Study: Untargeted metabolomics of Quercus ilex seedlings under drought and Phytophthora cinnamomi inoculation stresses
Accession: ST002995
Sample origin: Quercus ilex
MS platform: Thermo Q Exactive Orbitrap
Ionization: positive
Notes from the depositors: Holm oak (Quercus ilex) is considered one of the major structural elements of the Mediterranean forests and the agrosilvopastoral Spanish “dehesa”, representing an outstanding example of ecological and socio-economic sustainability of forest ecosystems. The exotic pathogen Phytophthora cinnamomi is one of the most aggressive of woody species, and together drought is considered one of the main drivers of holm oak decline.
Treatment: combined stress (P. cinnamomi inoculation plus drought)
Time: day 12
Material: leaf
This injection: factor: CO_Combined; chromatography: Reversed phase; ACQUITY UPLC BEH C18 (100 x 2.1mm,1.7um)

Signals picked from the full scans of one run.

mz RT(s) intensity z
193.0856 337 8.0e6 -
209.1171 337 7.6e6 1
167.0699 337 7.3e6 1
227.1273 337 7.2e6 1
225.1118 337 2.8e6 1
247.0936 337 2.1e6 -
631.2334 337 1.7e6 1
377.1587 337 1.7e6 -
437.1223 337 1.6e6 1
653.2152 337 1.3e6 1
113.0594 337 1.2e6 -
249.1456 338 1.2e7 1
191.1426 338 9.1e6 1
153.0907 338 5.7e6 1
437.1422 338 4.1e6 1
133.1009 338 3.4e6 1
127.0751 338 2.9e6 -
111.0802 338 1.9e6 -
165.0907 338 1.5e6 -
83.0853 338 1.5e6 -
339.7668 338 1.3e6 2
387.2005 338 2.2e6 1
413.1774 338 1.9e6 1
239.0909 338 1.6e6 -
541.2246 338 1.2e6 1
279.0834 338 1.2e6 -
169.1220 338 7.1e6 1
558.2534 338 2.3e6 1
331.1533 338 2.3e6 1
129.0543 338 2.0e6 -
495.1123 338 1.5e6 1
151.1114 339 9.6e6 1
577.2455 339 8.9e6 1
563.2087 339 6.5e6 1
191.1038 339 5.8e6 1
613.2244 339 1.9e6 1
161.0593 339 1.5e6 -
109.1010 339 7.6e6 1
134.9962 339 5.8e6 -
109.0646 339 3.5e6 -
555.2636 339 2.8e6 -
172.9777 339 1.5e6 -
572.2901 339 1.2e6 1
134.9962 340 5.7e6 -
416.3048 340 2.5e6 2
209.0804 340 5.7e6 1
405.3139 340 3.2e6 2
362.7694 340 2.0e6 2
241.0677 340 1.6e6 -
488.1888 340 1.3e6 -
419.1692 341 1.2e7 1
598.2481 341 7.7e6 1
265.1065 341 5.0e6 1
428.2117 341 2.7e6 1
114.0911 341 2.6e6 -
288.2276 341 2.2e6 1
411.1853 341 1.5e6 -
330.1088 341 1.3e6 -
418.1613 341 1.2e6 -
369.1512 341 9.6e6 1
121.1009 341 5.7e6 1
457.2033 341 4.8e6 -
429.1724 341 4.5e6 1
609.2294 341 3.9e6 1
364.1958 341 3.2e6 1
181.1219 341 2.4e6 -
205.0856 341 1.9e6 -
145.0856 341 1.9e6 -
167.1063 341 1.2e7 1
333.1326 341 2.6e6 1
303.1222 341 2.6e6 1
424.2168 341 1.4e6 -
491.1624 342 2.9e6 1
327.1584 342 1.3e6 1
254.0673 342 1.2e6 -
153.1270 342 4.9e6 1
482.2586 342 4.7e6 1
469.1808 342 4.0e6 1
209.1143 342 7.5e6 1
465.2321 342 2.9e6 1
447.2216 342 2.3e6 1
595.2137 343 3.5e6 1
451.1566 343 1.3e6 1
489.2312 343 1.3e6 -
252.0931 343 1.2e6 -
477.1932 343 6.9e6 1
375.1431 343 5.0e6 1
345.1325 343 4.2e6 1
461.1772 343 4.2e6 1
211.0961 343 2.6e6 1
347.1483 344 1.1e7 1
457.1848 344 1.1e7 1
175.0750 344 3.8e6 1
371.1481 344 2.5e6 1
631.1281 344 1.8e6 1
439.1742 344 1.7e6 1
329.1377 344 1.5e6 1
530.1899 344 1.5e6 2
275.0851 344 1.5e6 2
193.0856 344 1.1e7 1
